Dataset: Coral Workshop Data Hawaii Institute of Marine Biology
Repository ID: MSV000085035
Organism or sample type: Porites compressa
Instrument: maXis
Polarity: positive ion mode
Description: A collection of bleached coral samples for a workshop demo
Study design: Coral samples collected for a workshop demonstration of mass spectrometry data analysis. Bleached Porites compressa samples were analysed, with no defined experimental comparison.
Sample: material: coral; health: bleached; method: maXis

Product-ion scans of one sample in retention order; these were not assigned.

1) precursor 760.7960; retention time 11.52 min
top (above 60% of base peak)	226.952
high (25-60%)	158.964, 200.955, 216.916, 354.892, 362.932, 420.890, 430.921
mid (5-25%)	174.949, 218.918, 285.931, 329.159, 353.971, 362.967, 379.936, 406.953, 419.971, 511.914, 647.145, 676.847, 728.813, 757.529

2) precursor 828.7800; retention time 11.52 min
top (above 60% of base peak)	226.954
high (25-60%)	158.961, 362.924, 420.886, 430.908, 498.901, 556.866, 566.886, 608.886, 692.846
mid (5-25%)	235.135, 250.997, 294.952, 337.940, 404.928, 472.893, 488.867, 514.878, 621.840, 645.839, 702.878, 760.816

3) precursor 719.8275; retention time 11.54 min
top (above 60% of base peak)	226.952
high (25-60%)	158.967, 243.941, 336.939, 430.917
mid (5-25%)	200.952, 204.095, 211.094, 242.934, 310.930, 331.180, 362.926, 378.914, 381.987, 404.926, 444.848, 472.900, 530.864, 534.861, 539.908, 554.441, 656.748

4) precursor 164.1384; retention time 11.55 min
top (above 60% of base peak)	134.096, 135.104
high (25-60%)	120.081
mid (5-25%)	91.057, 93.020, 100.958, 110.060, 116.017, 118.064, 119.075, 121.088, 123.093, 130.063, 131.095, 134.063, 136.107, 137.117, 147.102, 148.115, 149.120, 150.129
low (below 5%)	107.070

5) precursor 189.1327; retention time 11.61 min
top (above 60% of base peak)	134.098, 149.119
mid (5-25%)	103.949, 106.903, 132.079, 135.102, 137.063, 145.088, 146.098, 147.087, 148.110, 159.092, 160.115, 162.123, 172.122, 173.111, 174.133, 187.118, 189.134

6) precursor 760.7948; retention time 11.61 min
top (above 60% of base peak)	226.953
high (25-60%)	362.928, 417.917, 420.883, 422.899, 430.914, 540.890, 556.867
mid (5-25%)	158.967, 216.925, 228.102, 284.912, 354.910, 472.903, 488.877, 555.041, 566.881, 579.987, 696.427, 706.813, 748.826, 758.469

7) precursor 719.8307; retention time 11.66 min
top (above 60% of base peak)	226.952
high (25-60%)	158.965, 242.927, 243.942, 447.908
mid (5-25%)	181.082, 227.953, 237.113, 265.970, 277.176, 294.936, 311.925, 311.953, 329.252, 338.961, 378.922, 404.936, 414.759, 421.902, 430.915, 446.910, 586.288

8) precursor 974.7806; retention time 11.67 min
top (above 60% of base peak)	362.927, 430.916, 498.898
high (25-60%)	226.952, 566.884, 634.874, 702.854
mid (5-25%)	265.966, 322.143, 425.104, 432.919, 531.909, 567.905, 568.986, 569.480, 612.932, 641.822, 706.834, 723.137, 770.833, 838.847, 906.812

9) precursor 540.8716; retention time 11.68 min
top (above 60% of base peak)	200.952
high (25-60%)	129.986, 226.951
mid (5-25%)	132.991, 135.001, 158.965, 160.031, 163.069, 190.928, 201.956, 204.058, 208.112, 265.963, 270.981, 339.169, 456.848, 469.780, 538.409, 539.213, 539.273, 539.320, 539.352

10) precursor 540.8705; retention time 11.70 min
top (above 60% of base peak)	200.953
high (25-60%)	129.987, 158.962, 538.403
mid (5-25%)	133.085, 135.002, 136.006, 137.003, 175.044, 197.978, 223.098, 226.947, 251.095, 270.982, 282.285, 310.966, 329.162, 347.251, 406.178, 496.361, 510.336, 540.866

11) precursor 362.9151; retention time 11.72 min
top (above 60% of base peak)	158.964
high (25-60%)	226.952, 230.055, 240.056
mid (5-25%)	90.976, 91.983, 108.112, 123.080, 179.069, 213.077, 233.067, 241.049, 247.097, 361.170

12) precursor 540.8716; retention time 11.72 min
top (above 60% of base peak)	200.953
high (25-60%)	226.952
mid (5-25%)	158.962, 164.147, 174.081, 202.951, 202.999, 231.103, 263.154, 265.977, 266.961, 267.059, 270.981, 301.145, 323.994, 330.843, 336.931, 379.242, 534.843, 538.393, 539.275, 539.340

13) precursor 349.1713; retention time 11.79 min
top (above 60% of base peak)	231.064, 292.226
high (25-60%)	218.121, 291.108, 336.913, 339.083

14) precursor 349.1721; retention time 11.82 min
top (above 60% of base peak)	191.104, 207.077, 214.021, 237.147, 251.126

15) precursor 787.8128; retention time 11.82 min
top (above 60% of base peak)	226.950
high (25-60%)	158.965, 242.924, 310.919, 362.930, 379.913, 430.914, 447.905
mid (5-25%)	150.136, 174.951, 213.989, 243.946, 265.966, 294.946, 360.258, 378.914, 380.952, 404.943, 431.923, 514.879, 673.876, 785.747

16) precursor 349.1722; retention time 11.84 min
top (above 60% of base peak)	138.999, 145.066, 150.122, 156.947, 191.107, 235.095, 235.137, 303.137
high (25-60%)	209.095, 213.012, 240.067, 261.130, 261.184, 333.163

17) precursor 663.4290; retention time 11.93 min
top (above 60% of base peak)	495.269, 551.326
high (25-60%)	226.954, 496.268, 552.328, 607.389, 608.389
mid (5-25%)	200.951, 216.920, 308.888, 311.304, 335.226, 349.004, 362.925, 404.920, 418.931, 553.325, 568.917, 609.401, 660.415, 661.489, 661.541

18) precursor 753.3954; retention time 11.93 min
top (above 60% of base peak)	685.439
high (25-60%)	686.443
mid (5-25%)	137.057, 226.955, 232.912, 265.980, 268.968, 355.128, 362.927, 394.871, 410.847, 410.897, 419.331, 437.895, 530.864, 600.853, 619.405, 696.349, 709.382, 709.482, 711.381, 749.551

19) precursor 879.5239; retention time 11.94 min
top (above 60% of base peak)	217.107
high (25-60%)	226.952, 336.936, 362.924, 404.911, 472.911
mid (5-25%)	135.002, 158.962, 215.089, 215.128, 218.109, 271.123, 333.945, 363.928, 430.913, 540.899, 608.888, 638.837, 703.562, 708.804, 709.949, 855.823

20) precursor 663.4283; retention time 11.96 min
top (above 60% of base peak)	226.953, 551.326, 607.393
high (25-60%)	362.920, 439.203, 552.324, 608.405
mid (5-25%)	123.045, 158.971, 181.085, 200.953, 229.007, 256.972, 267.963, 292.902, 336.920, 357.238, 388.023, 411.183, 460.160, 462.263, 495.262

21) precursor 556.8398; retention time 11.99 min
top (above 60% of base peak)	158.965, 216.922
high (25-60%)	107.969, 126.052, 135.002, 177.008, 200.958, 218.915, 226.951, 228.117, 228.959, 230.923, 265.967, 294.939, 300.927, 361.343, 404.900, 487.233, 524.345, 554.348, 554.380, 554.877

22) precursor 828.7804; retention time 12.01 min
top (above 60% of base peak)	226.952
high (25-60%)	352.897, 362.922, 420.892, 488.874, 498.901
mid (5-25%)	200.952, 216.919, 227.958, 285.004, 287.162, 336.925, 353.922, 354.898, 364.935, 421.906, 430.925, 447.906, 466.221, 472.894, 490.894, 566.904

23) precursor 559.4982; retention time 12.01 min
top (above 60% of base peak)	216.921, 218.925, 226.953
high (25-60%)	139.037, 149.020, 158.966, 164.152, 175.028, 200.950, 265.957, 281.881, 290.897, 294.926, 298.920, 354.176, 357.153, 357.235, 369.213, 395.322, 434.890, 488.835, 492.454

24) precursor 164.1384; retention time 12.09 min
top (above 60% of base peak)	134.097, 135.105
high (25-60%)	149.121
mid (5-25%)	91.049, 106.065, 107.086, 118.061, 119.057, 120.082, 121.087, 121.114, 132.082, 136.107, 148.113, 148.134, 150.129
low (below 5%)	94.069, 103.057, 122.091, 132.001, 134.998, 137.103

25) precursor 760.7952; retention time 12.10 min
top (above 60% of base peak)	226.952, 362.932
high (25-60%)	158.965, 200.950, 294.937, 352.900, 420.888
mid (5-25%)	188.011, 284.910, 353.053, 363.931, 394.886, 404.915, 408.954, 424.120, 430.286, 457.325, 491.896, 507.982, 599.010, 660.834, 699.666

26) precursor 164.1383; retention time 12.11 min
top (above 60% of base peak)	134.097, 135.104
mid (5-25%)	93.083, 103.053, 106.077, 107.090, 116.066, 120.081, 133.090, 136.107, 148.113, 149.120, 150.126
low (below 5%)	121.085, 122.097, 132.079, 135.875, 137.026, 137.047, 138.859, 147.079, 162.110

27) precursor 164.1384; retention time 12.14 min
top (above 60% of base peak)	134.096, 135.104
high (25-60%)	149.119
mid (5-25%)	120.081, 121.088, 136.106, 148.110
low (below 5%)	94.063, 103.055, 106.064, 107.071, 108.081, 119.068, 122.093, 132.072, 137.105, 139.951, 146.094, 147.099, 148.088, 150.121, 162.128

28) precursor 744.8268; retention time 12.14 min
top (above 60% of base peak)	200.950, 336.932
high (25-60%)	226.951, 294.941, 362.928, 404.919, 472.906
mid (5-25%)	129.995, 158.964, 265.960, 270.977, 271.178, 338.962, 401.940, 406.960, 430.911, 447.910, 450.861, 498.889, 539.195, 582.875, 607.411

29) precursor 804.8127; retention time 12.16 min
top (above 60% of base peak)	226.951
high (25-60%)	294.935, 430.914, 498.901, 566.880, 598.843, 770.860
mid (5-25%)	200.951, 226.856, 281.934, 290.947, 310.937, 362.983, 377.294, 380.214, 387.114, 449.068, 489.388, 532.864, 600.945, 669.235, 730.687

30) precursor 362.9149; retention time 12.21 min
top (above 60% of base peak)	158.965
high (25-60%)	90.977, 226.954
mid (5-25%)	159.969, 174.097, 176.979, 179.103, 186.125, 227.951, 230.063, 232.058, 240.051, 333.236, 361.214
